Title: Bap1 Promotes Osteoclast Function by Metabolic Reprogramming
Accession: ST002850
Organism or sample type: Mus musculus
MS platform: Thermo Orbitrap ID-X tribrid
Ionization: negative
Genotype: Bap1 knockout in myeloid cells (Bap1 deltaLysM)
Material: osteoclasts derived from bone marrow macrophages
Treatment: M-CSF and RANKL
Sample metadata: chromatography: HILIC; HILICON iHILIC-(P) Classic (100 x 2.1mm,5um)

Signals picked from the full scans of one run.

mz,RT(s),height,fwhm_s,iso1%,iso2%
164.000,336,9.3e3,21,-,-
846.119,337,2.0e4,8,-,-
723.100,337,8.2e3,7,-,-
335.095,337,6.6e3,27,-,-
173.495,339,3.5e4,7,-,-
493.053,339,2.0e4,10,-,-
304.071,339,1.8e4,8,-,-
162.982,339,1.4e4,27,-,-
249.055,339,1.2e4,8,-,-
207.990,339,1.2e4,8,-,-
103.040,339,7.7e3,31,-,-
100.040,339,7.6e3,8,-,-
297.244,339,6.4e3,14,-,-
141.021,339,5.9e3,27,-,-
86.025,339,5.5e3,36,-,-
246.017,339,5.3e3,19,-,-
143.071,339,4.8e3,14,-,-
260.024,339,4.6e3,8,-,-
85.004,339,4.5e3,36,-,-
186.052,339,3.6e3,12,-,-
155.002,341,3.6e4,27,-,-
293.176,341,3.5e4,15,16,-
98.025,341,3.1e4,27,-,-
130.087,341,3.0e4,29,-,-
80.965,341,2.9e4,32,-,-
86.515,341,2.7e4,10,-,-
74.025,341,2.7e4,12,-,-
95.980,341,2.6e4,29,-,-
308.099,341,2.5e4,15,20,-
86.514,341,2.3e4,8,-,-
178.051,341,2.2e4,24,-,-
281.249,341,1.8e4,19,21,-
96.970,341,1.8e4,7,-,-
96.977,341,1.7e4,8,-,-
77.014,341,1.6e4,8,-,-
113.024,341,1.5e4,26,-,-
130.931,341,1.4e4,14,-,-
91.040,341,1.3e4,29,-,-
175.047,341,1.2e4,8,-,-
97.041,341,1.1e4,17,-,-
